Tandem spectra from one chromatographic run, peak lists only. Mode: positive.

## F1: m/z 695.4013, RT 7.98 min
121.1002 : 0.019
125.0965 : 0.033
143.1085 : 0.016
161.0955 : 0.030
165.1233 : 0.016
171.1031 : 0.026
179.1077 : 0.020
189.1117 : 0.018
209.1128 : 0.018
211.0949 : 0.085
225.1120 : 0.019
227.1287 : 0.076
245.1428 : 0.018
253.1413 : 0.019
281.1694 : 0.056
379.2128 : 0.026
423.2020 : 0.017
437.2170 : 0.072
438.2226 : 0.023
439.2262 : 0.018
477.2799 : 0.016
507.2939 : 0.214
508.2985 : 0.033
521.3497 : 0.018
691.3989 : 0.020
692.4070 : 0.084
693.4184 : 0.310
695.4000 : 1.000

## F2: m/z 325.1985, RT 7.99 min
91.0535 : 0.054
98.9739 : 0.057
109.1019 : 0.127
121.1031 : 0.073
135.1202 : 0.062
161.1286 : 0.072
186.2216 : 0.115
221.0891 : 0.053
269.1380 : 0.060
323.1448 : 0.056
325.1984 : 1.000

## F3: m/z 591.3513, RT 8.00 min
97.0672 : 0.053
109.1035 : 0.061
121.1002 : 0.072
125.0960 : 0.092
137.0943 : 0.048
149.0950 : 0.053
163.1110 : 0.068
165.1251 : 0.057
175.1088 : 0.049
179.1410 : 0.042
227.1282 : 0.065
241.1419 : 0.048
249.1096 : 0.333
250.1108 : 0.046
263.1639 : 0.049
305.1731 : 0.042
317.1732 : 0.048
347.1860 : 0.051
351.2162 : 0.042
391.2102 : 0.043
431.2408 : 0.085
447.2325 : 0.114
473.2912 : 0.066
553.3530 : 0.045
571.3381 : 0.045
588.3647 : 0.182
589.3724 : 0.999
591.3492 : 1.000

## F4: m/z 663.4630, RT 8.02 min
95.0849 : 0.012
149.0971 : 0.015
151.1087 : 0.013
153.0920 : 0.023
167.1071 : 0.021
177.0923 : 0.012
191.1057 : 0.015
209.1155 : 0.016
227.1252 : 0.023
291.1664 : 0.014
325.2036 : 0.019
333.1667 : 0.021
349.2010 : 0.012
351.1742 : 0.015
375.2085 : 0.013
377.2294 : 0.015
435.2689 : 0.016
465.2498 : 0.012
479.3321 : 0.012
503.2977 : 0.013
505.3129 : 0.016
545.3366 : 0.028
546.3562 : 0.013
547.3610 : 0.040
660.3724 : 0.045
660.4171 : 0.051
661.4178 : 0.245
663.4643 : 1.000

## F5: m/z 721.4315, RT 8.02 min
97.1006 : 0.048
109.1015 : 0.051
125.0943 : 0.052
133.1003 : 0.046
135.0790 : 0.045
153.0902 : 0.054
171.0986 : 0.045
227.1252 : 0.079
333.2061 : 0.045
347.1833 : 0.046
349.1935 : 0.058
411.2402 : 0.046
425.2311 : 0.057
435.2704 : 0.048
437.2188 : 0.044
445.2273 : 0.076
446.2346 : 0.048
517.2751 : 0.045
533.3055 : 0.049
535.3283 : 0.049
535.3608 : 0.055
561.3406 : 0.054
581.3389 : 0.049
675.3680 : 0.183
676.3736 : 0.063
677.4313 : 0.049
718.4206 : 0.359
719.4337 : 1.000

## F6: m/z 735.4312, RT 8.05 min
123.0816 : 0.046
125.0951 : 0.045
149.0981 : 0.057
165.1252 : 0.050
167.1052 : 0.047
179.0656 : 0.057
179.1035 : 0.054
189.1106 : 0.049
191.1041 : 0.068
227.1311 : 0.112
228.1313 : 0.048
245.1354 : 0.067
273.1880 : 0.053
345.2019 : 0.061
407.2394 : 0.082
417.2236 : 0.079
417.2604 : 0.048
435.2604 : 0.047
437.2997 : 0.049
445.2320 : 0.220
446.2400 : 0.054
617.3390 : 0.048
678.4246 : 0.045
720.4288 : 0.051
731.4500 : 0.076
732.4387 : 0.352
733.4390 : 1.000
735.4327 : 0.903

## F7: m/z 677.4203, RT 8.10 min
95.0874 : 0.056
121.1005 : 0.051
125.0958 : 0.079
135.1147 : 0.048
149.0948 : 0.074
155.1060 : 0.065
163.1107 : 0.058
171.1002 : 0.059
184.0726 : 0.090
189.1105 : 0.081
191.1026 : 0.048
207.1364 : 0.049
227.1250 : 0.155
243.1752 : 0.049
245.1437 : 0.058
277.1747 : 0.061
291.1941 : 0.068
293.2093 : 0.050
309.1737 : 0.055
335.2037 : 0.049
387.2167 : 0.052
463.2286 : 0.079
493.3421 : 0.065
517.3055 : 0.051
559.3156 : 0.050
674.4129 : 0.211
675.4097 : 0.872
677.4162 : 1.000

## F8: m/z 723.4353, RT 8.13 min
125.0976 : 0.064
171.1012 : 0.118
175.1128 : 0.051
179.0687 : 0.052
189.1097 : 0.050
193.1216 : 0.170
227.1260 : 0.290
265.1393 : 0.044
273.1847 : 0.073
275.1942 : 0.050
283.1523 : 0.042
291.1942 : 0.299
351.2169 : 0.040
365.2229 : 0.041
397.2184 : 0.081
415.2247 : 0.053
535.3244 : 0.093
663.4124 : 0.047
677.3868 : 0.051
705.4171 : 0.049
719.4307 : 0.074
720.4386 : 0.339
721.4415 : 1.000
723.4322 : 0.572

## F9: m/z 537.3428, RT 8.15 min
95.0856 : 0.063
107.0496 : 0.057
109.0991 : 0.068
111.0789 : 0.054
125.0943 : 0.082
133.1000 : 0.077
137.0955 : 0.063
149.0961 : 0.079
151.0771 : 0.063
165.1271 : 0.064
177.1259 : 0.085
209.1166 : 0.061
227.1316 : 0.098
233.2263 : 0.062
237.1095 : 0.063
247.2097 : 0.061
265.1815 : 0.052
293.2002 : 0.059
317.1686 : 0.052
321.1948 : 0.049
377.2230 : 0.050
418.2711 : 0.059
419.2362 : 0.061
457.3451 : 0.057
534.3425 : 0.312
534.3884 : 0.147
535.3568 : 1.000
537.3428 : 0.713

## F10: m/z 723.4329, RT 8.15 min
99.0813 : 0.060
125.0955 : 0.097
141.0891 : 0.046
165.0901 : 0.041
171.1041 : 0.053
175.1463 : 0.042
189.1119 : 0.103
193.1206 : 0.083
211.0924 : 0.046
223.0960 : 0.043
227.1245 : 0.165
228.1308 : 0.043
263.1982 : 0.046
291.1953 : 0.160
292.1983 : 0.051
293.2094 : 0.070
365.2275 : 0.048
397.2241 : 0.053
519.3265 : 0.047
535.3249 : 0.066
536.3259 : 0.054
579.3016 : 0.042
703.4411 : 0.050
719.4134 : 0.066
719.4767 : 0.064
720.4401 : 0.409
721.4480 : 1.000
723.4289 : 0.518

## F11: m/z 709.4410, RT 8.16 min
125.0956 : 0.057
171.1016 : 0.050
193.1258 : 0.040
227.1288 : 0.049
409.2177 : 0.055
451.2316 : 0.041
521.3396 : 0.047
706.4265 : 0.315
707.4264 : 0.790
707.4894 : 1.000
709.4418 : 0.848

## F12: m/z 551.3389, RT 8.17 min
93.0705 : 0.034
109.0996 : 0.023
111.1154 : 0.023
125.0604 : 0.023
125.0968 : 0.025
127.1125 : 0.022
149.0956 : 0.024
163.1111 : 0.027
177.0900 : 0.024
181.0838 : 0.028
191.1092 : 0.023
209.1145 : 0.041
223.1304 : 0.022
227.1250 : 0.034
249.1106 : 0.046
249.1443 : 0.027
313.2773 : 0.028
365.2260 : 0.025
391.2446 : 0.022
433.2600 : 0.023
491.3109 : 0.029
547.3590 : 0.039
548.3625 : 0.413
549.3718 : 0.536
551.3386 : 1.000

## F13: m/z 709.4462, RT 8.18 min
125.0953 : 0.044
151.1109 : 0.044
153.0918 : 0.050
171.1007 : 0.076
227.1275 : 0.099
291.1944 : 0.076
339.1777 : 0.052
401.2200 : 0.042
437.2168 : 0.056
519.3278 : 0.057
521.3051 : 0.053
521.3419 : 0.096
689.4224 : 0.043
691.4420 : 0.074
705.4286 : 0.042
706.4322 : 0.326
707.4296 : 0.837
707.4904 : 1.000
709.4402 : 0.764

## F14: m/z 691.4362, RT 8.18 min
109.0663 : 0.057
125.0954 : 0.089
139.0720 : 0.054
171.1047 : 0.088
193.1160 : 0.056
207.1422 : 0.054
213.1084 : 0.062
227.1290 : 0.122
265.1435 : 0.050
291.1956 : 0.053
293.2109 : 0.057
319.1860 : 0.051
349.1924 : 0.051
419.2419 : 0.063
477.2730 : 0.050
505.3200 : 0.061
507.3287 : 0.058
519.3300 : 0.054
533.3257 : 0.056
573.3079 : 0.067
575.3401 : 0.070
675.4421 : 0.057
687.4481 : 0.060
688.4061 : 0.150
688.4435 : 0.206
689.3417 : 0.082
689.4189 : 0.925
691.4340 : 1.000

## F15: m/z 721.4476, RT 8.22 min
151.1119 : 0.040
193.1228 : 0.043
239.1235 : 0.042
291.1925 : 0.049
391.2634 : 0.042
507.3118 : 0.043
533.3422 : 0.074
718.4530 : 0.193
719.4335 : 1.000
721.4430 : 0.737

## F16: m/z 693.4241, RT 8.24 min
127.1110 : 0.043
145.1005 : 0.043
167.1049 : 0.043
171.1021 : 0.066
184.0748 : 0.046
189.1121 : 0.040
193.1246 : 0.048
209.0775 : 0.048
227.1288 : 0.054
319.1878 : 0.044
359.2239 : 0.043
439.2306 : 0.053
505.3073 : 0.050
575.3766 : 0.050
673.4217 : 0.041
689.4177 : 0.049
690.4255 : 0.353
691.4269 : 1.000
693.4213 : 0.789

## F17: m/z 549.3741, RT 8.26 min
375.1744 : 0.038
509.2779 : 0.078
546.3475 : 0.137
546.4022 : 0.074
547.3587 : 0.734
549.3752 : 1.000

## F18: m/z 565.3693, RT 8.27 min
209.1192 : 0.050
249.1455 : 0.062
282.2815 : 0.067
310.3105 : 0.069
321.2391 : 0.043
379.2478 : 0.044
411.2344 : 0.040
447.2662 : 0.050
463.2701 : 0.041
545.3491 : 0.043
562.3427 : 0.135
562.3805 : 0.156
563.3569 : 1.000
565.3683 : 0.894

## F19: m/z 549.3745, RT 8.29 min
249.1109 : 0.029
375.1750 : 0.039
431.2372 : 0.029
509.2797 : 0.082
546.3481 : 0.121
546.4051 : 0.049
547.3586 : 0.667
549.3754 : 1.000

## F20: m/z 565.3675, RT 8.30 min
99.0787 : 0.049
155.1062 : 0.043
161.1334 : 0.047
201.1442 : 0.046
223.1322 : 0.062
225.1075 : 0.055
227.1260 : 0.040
279.1582 : 0.041
282.2804 : 0.086
283.2839 : 0.047
293.2123 : 0.051
310.3077 : 0.115
333.2068 : 0.048
349.2043 : 0.047
363.2189 : 0.066
377.2351 : 0.041
377.2668 : 0.059
407.2390 : 0.052
408.2534 : 0.040
411.2299 : 0.043
449.2505 : 0.080
521.3405 : 0.064
545.3447 : 0.061
547.3605 : 0.043
562.3388 : 0.207
563.3591 : 1.000
565.3731 : 0.996

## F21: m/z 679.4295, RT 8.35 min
83.0870 : 0.050
123.0799 : 0.056
125.0971 : 0.069
135.0791 : 0.047
151.1140 : 0.041
193.1196 : 0.041
227.1252 : 0.055
305.1661 : 0.046
477.2856 : 0.071
491.3029 : 0.047
493.3366 : 0.043
521.3187 : 0.043
535.3195 : 0.042
547.3614 : 0.041
676.4235 : 0.271
677.4280 : 1.000
679.4360 : 0.837

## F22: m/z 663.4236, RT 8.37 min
133.1019 : 0.057
171.1041 : 0.062
172.1212 : 0.043
211.1306 : 0.052
223.0925 : 0.054
227.1263 : 0.052
273.1848 : 0.059
275.2022 : 0.051
293.2083 : 0.045
305.1717 : 0.046
311.2933 : 0.064
317.1662 : 0.067
333.1979 : 0.078
337.2026 : 0.045
347.2189 : 0.062
361.2043 : 0.047
377.1891 : 0.060
435.2685 : 0.046
477.3138 : 0.079
507.3547 : 0.048
544.3323 : 0.061
545.3026 : 0.046
545.3419 : 0.068
546.3441 : 0.065
547.3592 : 0.139
659.4450 : 0.051
660.4120 : 0.308
661.4266 : 1.000

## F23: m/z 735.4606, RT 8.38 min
123.0812 : 0.047
125.0984 : 0.052
151.1122 : 0.048
171.1015 : 0.054
211.0942 : 0.053
227.1285 : 0.064
245.1452 : 0.048
267.1193 : 0.041
267.1621 : 0.049
289.1751 : 0.044
301.1747 : 0.042
319.1955 : 0.048
381.1830 : 0.048
419.2354 : 0.047
463.2623 : 0.075
547.3103 : 0.073
548.3766 : 0.041
549.3391 : 0.041
579.3491 : 0.042
617.3577 : 0.061
617.4020 : 0.047
691.4188 : 0.058
717.4098 : 0.042
717.4582 : 0.062
731.4399 : 0.045
732.4366 : 0.240
733.4537 : 1.000
735.4548 : 0.872

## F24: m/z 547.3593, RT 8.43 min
123.0809 : 0.025
133.1027 : 0.023
187.1444 : 0.018
233.1106 : 0.022
249.1112 : 0.019
313.2719 : 0.030
401.2331 : 0.030
403.2422 : 0.023
435.2780 : 0.020
491.3256 : 0.025
501.3258 : 0.021
544.3272 : 0.023
544.3747 : 0.035
545.3457 : 0.438
545.3967 : 0.251
547.3599 : 1.000

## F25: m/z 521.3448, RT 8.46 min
67.0565 : 0.050
95.0871 : 0.055
101.0626 : 0.050
119.0833 : 0.069
145.0975 : 0.065
159.1164 : 0.050
167.1070 : 0.073
181.0812 : 0.061
209.1152 : 0.086
211.0578 : 0.066
213.0717 : 0.067
223.1347 : 0.053
249.1476 : 0.115
321.2076 : 0.064
322.1743 : 0.051
363.2451 : 0.081
365.2289 : 0.061
365.2665 : 0.062
389.2225 : 0.058
403.2423 : 0.055
403.2693 : 0.064
405.2674 : 0.070
465.3320 : 0.067
501.3531 : 0.051
518.3179 : 0.162
519.2583 : 0.314
519.3290 : 0.964
521.3453 : 1.000

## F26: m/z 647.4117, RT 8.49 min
111.0798 : 0.035
125.0948 : 0.054
135.0811 : 0.037
141.0907 : 0.034
149.0949 : 0.038
151.1109 : 0.035
157.0835 : 0.052
173.1305 : 0.038
191.1045 : 0.064
209.1094 : 0.037
227.1274 : 0.043
279.1608 : 0.035
305.1455 : 0.038
315.1812 : 0.037
317.1705 : 0.104
318.1739 : 0.034
349.1640 : 0.038
353.2659 : 0.034
389.2281 : 0.034
491.3370 : 0.048
529.3529 : 0.068
531.3542 : 0.059
533.2987 : 0.038
533.3376 : 0.046
547.3442 : 0.037
644.3967 : 0.105
645.4030 : 0.653
647.4147 : 1.000

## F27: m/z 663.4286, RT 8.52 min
95.0864 : 0.052
109.1005 : 0.058
125.0954 : 0.056
135.1145 : 0.046
136.0602 : 0.055
165.0882 : 0.062
183.1050 : 0.042
191.1033 : 0.065
199.1139 : 0.044
205.1223 : 0.062
245.1688 : 0.047
267.1150 : 0.045
279.1550 : 0.052
305.1718 : 0.065
311.2901 : 0.059
334.2012 : 0.044
437.2465 : 0.045
479.2930 : 0.051
493.3192 : 0.044
519.3317 : 0.067
545.3091 : 0.045
545.3501 : 0.112
546.3556 : 0.055
547.3300 : 0.089
660.4413 : 0.239
661.3004 : 0.054
661.4266 : 1.000
663.4337 : 0.911

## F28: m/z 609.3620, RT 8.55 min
107.0871 : 0.023
125.0967 : 0.052
127.1085 : 0.024
141.0907 : 0.021
163.1107 : 0.024
207.1375 : 0.026
209.0803 : 0.025
211.0948 : 0.039
227.1253 : 0.035
239.1252 : 0.143
279.1576 : 0.027
283.2647 : 0.026
307.1889 : 0.021
393.2242 : 0.089
399.2763 : 0.057
421.2572 : 0.133
422.2630 : 0.030
463.2289 : 0.023
465.2440 : 0.063
466.2479 : 0.025
491.3294 : 0.022
547.3552 : 0.027
565.3470 : 0.068
569.3777 : 0.035
606.3691 : 0.055
606.4061 : 0.102
607.3834 : 0.233
609.3604 : 1.000

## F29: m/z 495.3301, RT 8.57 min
95.0484 : 0.054
123.0429 : 0.045
123.0808 : 0.059
135.0809 : 0.049
163.1103 : 0.058
181.0821 : 0.043
193.0825 : 0.047
195.0964 : 0.046
209.0751 : 0.070
211.0937 : 0.060
249.1456 : 0.045
349.2688 : 0.054
441.2146 : 0.059
492.3413 : 0.225
493.3453 : 1.000
495.3309 : 0.859

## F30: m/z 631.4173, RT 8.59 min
125.0962 : 0.088
135.0781 : 0.061
137.0964 : 0.046
175.1520 : 0.042
201.1634 : 0.042
211.0924 : 0.049
229.1205 : 0.048
251.1303 : 0.043
305.1644 : 0.058
307.2598 : 0.043
317.1726 : 0.055
333.1668 : 0.106
333.2149 : 0.043
335.2229 : 0.053
361.1995 : 0.052
425.3277 : 0.048
441.3353 : 0.058
475.3362 : 0.050
491.3250 : 0.045
517.3562 : 0.042
577.4296 : 0.045
612.4130 : 0.050
613.4210 : 0.047
616.3989 : 0.043
628.3660 : 0.090
628.4139 : 0.063
629.3996 : 0.567
631.4116 : 1.000

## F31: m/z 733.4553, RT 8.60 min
109.1006 : 0.042
125.0966 : 0.045
155.1056 : 0.049
179.1096 : 0.044
189.1128 : 0.055
211.0934 : 0.049
227.1388 : 0.048
245.1393 : 0.057
249.1491 : 0.041
273.1829 : 0.061
311.1510 : 0.046
333.2015 : 0.041
419.2466 : 0.054
461.2900 : 0.050
463.2862 : 0.043
475.3079 : 0.056
477.3277 : 0.055
534.3050 : 0.045
545.3372 : 0.053
551.3746 : 0.043
575.3166 : 0.060
589.3607 : 0.045
729.4139 : 0.078
729.4726 : 0.049
730.4583 : 0.259
731.4619 : 0.616
733.4483 : 1.000

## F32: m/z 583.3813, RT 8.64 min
125.0954 : 0.057
181.0859 : 0.045
181.1227 : 0.058
193.0854 : 0.055
193.1204 : 0.050
199.1530 : 0.041
227.1266 : 0.042
229.1587 : 0.048
231.1726 : 0.041
263.1624 : 0.072
271.1165 : 0.040
281.1476 : 0.041
293.2055 : 0.047
317.1757 : 0.047
357.2555 : 0.043
387.3001 : 0.040
425.2659 : 0.043
465.2922 : 0.040
465.3384 : 0.045
517.3050 : 0.039
521.3837 : 0.120
541.3506 : 0.042
558.0178 : 0.055
565.3816 : 0.048
580.4267 : 0.185
581.2748 : 0.042
581.3795 : 0.400
583.3841 : 1.000

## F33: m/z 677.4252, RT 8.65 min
107.0869 : 0.055
109.1000 : 0.057
151.1117 : 0.074
153.0920 : 0.056
165.0875 : 0.056
187.1499 : 0.047
209.1185 : 0.063
219.1412 : 0.094
227.1280 : 0.096
255.1169 : 0.052
278.1859 : 0.047
309.1667 : 0.053
337.2008 : 0.050
349.1592 : 0.097
363.2170 : 0.059
381.2551 : 0.066
431.2727 : 0.050
489.3193 : 0.064
545.3466 : 0.090
563.3612 : 0.076
617.3583 : 0.050
617.3967 : 0.047
631.4205 : 0.046
641.4342 : 0.046
674.4310 : 0.289
675.4378 : 0.763
677.4229 : 1.000

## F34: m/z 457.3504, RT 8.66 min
81.0702 : 0.027
95.0864 : 0.025
109.1025 : 0.038
123.0415 : 0.029
123.0825 : 0.031
125.0949 : 0.038
135.1188 : 0.031
147.1165 : 0.030
149.1285 : 0.047
455.3309 : 0.064
457.3503 : 1.000

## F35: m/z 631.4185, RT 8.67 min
95.0868 : 0.053
109.0641 : 0.044
156.9491 : 0.052
177.0912 : 0.044
181.0808 : 0.070
195.1003 : 0.044
197.1181 : 0.044
241.1564 : 0.052
278.1398 : 0.044
315.1506 : 0.071
319.1960 : 0.044
333.1656 : 0.272
334.1763 : 0.045
337.2061 : 0.047
343.2232 : 0.058
345.1899 : 0.046
347.2240 : 0.071
364.2176 : 0.050
425.3375 : 0.068
435.2804 : 0.044
471.3297 : 0.043
477.3095 : 0.053
565.3594 : 0.067
613.3964 : 0.049
628.3406 : 0.067
628.4037 : 0.140
629.3998 : 0.991
631.4155 : 1.000

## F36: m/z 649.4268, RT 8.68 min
163.1099 : 0.062
163.1477 : 0.052
191.1386 : 0.064
193.1184 : 0.054
205.1215 : 0.049
211.0939 : 0.047
262.1465 : 0.045
305.2438 : 0.048
333.1997 : 0.057
379.2064 : 0.075
379.2679 : 0.044
461.2878 : 0.057
479.3044 : 0.044
493.3203 : 0.046
531.3549 : 0.072
535.3616 : 0.052
591.3881 : 0.051
631.3998 : 0.057
645.3870 : 0.040
646.4054 : 0.228
646.4455 : 0.197
647.4120 : 1.000
649.4235 : 0.632

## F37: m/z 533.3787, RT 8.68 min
137.0975 : 0.063
149.1352 : 0.057
157.1042 : 0.056
163.1140 : 0.052
171.0974 : 0.068
193.1234 : 0.082
225.0747 : 0.080
233.1131 : 0.439
261.1497 : 0.058
275.1319 : 0.057
275.1961 : 0.063
313.2715 : 0.059
315.1895 : 0.062
319.2253 : 0.080
323.2557 : 0.072
333.1639 : 0.073
417.2680 : 0.119
471.3122 : 0.065
485.3245 : 0.053
515.3318 : 0.058
530.3533 : 0.191
531.3560 : 1.000

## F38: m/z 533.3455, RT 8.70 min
95.0890 : 0.064
123.0429 : 0.064
137.0945 : 0.080
159.1197 : 0.064
177.0888 : 0.052
181.0863 : 0.053
193.1201 : 0.049
209.1210 : 0.050
219.1386 : 0.051
225.0723 : 0.050
233.1142 : 0.290
234.1174 : 0.058
235.1268 : 0.054
249.1472 : 0.052
285.1985 : 0.057
305.1771 : 0.058
321.2075 : 0.049
321.2379 : 0.108
322.2455 : 0.073
323.2612 : 0.064
389.2308 : 0.061
415.2535 : 0.059
419.2848 : 0.068
465.3067 : 0.057
530.3518 : 0.122
531.3314 : 0.719
531.3627 : 0.713
533.3474 : 1.000

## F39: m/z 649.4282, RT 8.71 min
109.0977 : 0.053
123.0813 : 0.042
127.1114 : 0.050
134.9689 : 0.049
135.0827 : 0.048
165.0883 : 0.043
193.1198 : 0.044
205.1244 : 0.047
209.1164 : 0.052
305.1800 : 0.044
317.1710 : 0.052
335.1749 : 0.043
349.2005 : 0.050
405.2927 : 0.042
477.3268 : 0.047
531.3664 : 0.060
532.3779 : 0.046
533.3413 : 0.122
631.4216 : 0.059
646.3991 : 0.203
646.4319 : 0.253
647.3274 : 0.061
647.4175 : 1.000
649.4265 : 0.867

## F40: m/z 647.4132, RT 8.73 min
83.0497 : 0.059
99.0821 : 0.055
107.0870 : 0.069
137.1357 : 0.070
143.0895 : 0.063
149.0951 : 0.057
151.1113 : 0.063
209.0780 : 0.061
227.1277 : 0.058
231.1035 : 0.066
245.1562 : 0.077
275.1279 : 0.053
333.1672 : 0.092
333.2053 : 0.092
335.1862 : 0.053
349.1975 : 0.075
361.2137 : 0.053
378.2287 : 0.056
399.2947 : 0.061
419.2578 : 0.055
433.2571 : 0.058
463.3068 : 0.057
529.3458 : 0.117
530.3634 : 0.081
644.3834 : 0.180
644.4370 : 0.121
645.4005 : 0.854
647.4063 : 1.000

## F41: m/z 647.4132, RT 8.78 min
121.1001 : 0.053
155.1082 : 0.070
167.0715 : 0.054
235.0931 : 0.051
249.1612 : 0.064
323.1689 : 0.070
333.2034 : 0.051
363.2173 : 0.056
434.2641 : 0.055
451.2614 : 0.061
473.3280 : 0.053
505.3096 : 0.073
529.3493 : 0.124
530.3492 : 0.064
531.3560 : 0.094
627.4146 : 0.075
644.3836 : 0.139
644.4184 : 0.138
644.4713 : 0.063
645.3005 : 0.070
645.4227 : 0.761
647.4152 : 1.000

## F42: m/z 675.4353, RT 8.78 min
149.0928 : 0.059
209.1158 : 0.071
289.1991 : 0.059
291.1591 : 0.072
291.1914 : 0.077
337.1979 : 0.055
337.2379 : 0.056
461.2412 : 0.057
529.3412 : 0.082
547.3536 : 0.057
559.3265 : 0.071
561.3427 : 0.087
563.3120 : 0.072
589.3513 : 0.064
659.4270 : 0.067
672.4271 : 0.177
673.4257 : 0.915
675.4440 : 1.000

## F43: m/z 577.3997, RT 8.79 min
140.0688 : 0.046
152.9963 : 0.053
155.1016 : 0.045
180.9897 : 0.244
181.1183 : 0.067
193.0828 : 0.048
216.9916 : 0.103
227.1266 : 0.051
234.9994 : 0.230
235.1271 : 0.046
237.0498 : 0.068
244.9857 : 0.102
247.1251 : 0.045
249.1181 : 0.045
262.9949 : 0.671
263.1624 : 0.100
277.1430 : 0.046
281.0002 : 0.052
295.1588 : 0.048
313.2656 : 0.054
319.0595 : 0.119
333.2034 : 0.059
335.2189 : 0.062
381.2299 : 0.056
541.3650 : 0.048
574.3774 : 0.200
575.3879 : 0.737
577.4043 : 1.000

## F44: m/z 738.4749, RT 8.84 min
93.0683 : 0.051
109.1005 : 0.072
123.0847 : 0.070
151.1096 : 0.067
155.1040 : 0.058
165.1265 : 0.063
193.1198 : 0.063
197.1199 : 0.076
219.1320 : 0.052
227.1289 : 0.070
247.1649 : 0.075
249.1873 : 0.053
533.3779 : 0.062
703.4310 : 0.061
734.4614 : 0.056
735.5109 : 0.707
736.5135 : 0.347
738.4739 : 1.000

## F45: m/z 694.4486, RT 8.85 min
107.0903 : 0.020
121.1000 : 0.026
139.0758 : 0.022
151.0706 : 0.020
155.1075 : 0.024
171.1040 : 0.023
227.0860 : 0.018
227.1283 : 0.023
239.1270 : 0.018
281.0964 : 0.022
293.1742 : 0.023
323.2446 : 0.019
333.1716 : 0.019
379.2233 : 0.020
451.2888 : 0.023
505.3172 : 0.028
547.3242 : 0.018
657.4166 : 0.020
691.4544 : 0.243
692.4412 : 0.165
694.4479 : 1.000

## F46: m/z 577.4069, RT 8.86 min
95.0835 : 0.025
109.0641 : 0.024
153.0904 : 0.025
180.9883 : 0.060
219.0025 : 0.023
262.9941 : 0.072
263.1587 : 0.041
313.2682 : 0.027
333.1995 : 0.031
335.2192 : 0.027
347.2165 : 0.040
399.2843 : 0.027
449.1954 : 0.025
461.3253 : 0.028
574.3823 : 0.126
575.3536 : 0.348
575.3902 : 0.341
577.4061 : 1.000

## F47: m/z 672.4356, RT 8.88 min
95.0888 : 0.020
109.1005 : 0.023
123.1162 : 0.024
125.0634 : 0.018
125.0977 : 0.017
133.0869 : 0.017
149.0925 : 0.019
151.1107 : 0.018
155.1043 : 0.018
159.1172 : 0.027
171.1149 : 0.020
177.1282 : 0.017
179.1004 : 0.020
183.0999 : 0.017
313.2685 : 0.020
317.1718 : 0.025
339.1767 : 0.017
351.1950 : 0.018
359.2133 : 0.017
425.3398 : 0.018
513.3293 : 0.020
555.3541 : 0.020
561.3338 : 0.018
669.4273 : 0.100
670.4017 : 0.044
670.4656 : 0.031
672.4332 : 1.000

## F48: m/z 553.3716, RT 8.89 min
298.3469 : 0.040
507.3676 : 0.047
550.3781 : 0.045
550.6306 : 1.000
551.3776 : 0.136
551.6324 : 0.594
553.3700 : 0.293

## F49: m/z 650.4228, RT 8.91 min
89.0579 : 0.022
137.0941 : 0.021
147.1170 : 0.021
193.1208 : 0.020
211.0913 : 0.024
235.1290 : 0.018
239.1270 : 0.019
333.2031 : 0.036
337.2709 : 0.021
349.1984 : 0.024
395.2453 : 0.020
421.2610 : 0.024
489.3167 : 0.019
505.2817 : 0.025
511.3362 : 0.021
531.3059 : 0.019
531.3453 : 0.023
535.3569 : 0.021
589.3555 : 0.020
593.4061 : 0.021
647.4159 : 0.230
647.4647 : 0.397
648.4260 : 0.140
648.4626 : 0.160
650.4221 : 1.000

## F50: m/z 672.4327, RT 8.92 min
164.9329 : 0.058
209.1150 : 0.078
227.1292 : 0.074
253.1559 : 0.056
333.1670 : 0.060
333.2093 : 0.064
359.2161 : 0.563
360.2151 : 0.140
371.2418 : 0.057
385.2186 : 0.061
401.2261 : 0.081
559.3425 : 0.056
669.3650 : 0.112
669.4245 : 0.255
670.4004 : 0.146
670.4320 : 0.153
672.4378 : 1.000

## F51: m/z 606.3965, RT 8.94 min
89.0586 : 0.012
123.0383 : 0.013
123.1176 : 0.012
151.1127 : 0.012
153.0883 : 0.013
163.1131 : 0.016
175.1088 : 0.014
193.1184 : 0.013
197.0796 : 0.013
283.2666 : 0.021
305.1703 : 0.012
307.1514 : 0.017
307.1875 : 0.013
311.1449 : 0.014
317.1710 : 0.020
329.2371 : 0.015
359.2201 : 0.018
361.2462 : 0.012
465.3141 : 0.012
487.3266 : 0.024
489.3084 : 0.013
491.3008 : 0.014
603.3329 : 0.019
603.3889 : 0.190
603.4363 : 0.262
604.3848 : 0.074
604.4493 : 0.116
606.3951 : 1.000

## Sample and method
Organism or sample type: Homo sapiens
MS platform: maXis
Preparation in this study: C18 reversed-phase UPLC coupled to Bruker Daltonics maXis Impact QTOF mass spectrometer.
Study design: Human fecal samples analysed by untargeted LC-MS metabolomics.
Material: feces
Method: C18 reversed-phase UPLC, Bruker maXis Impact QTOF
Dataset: ONR - Human- QTOF
Keywords: human, fecal
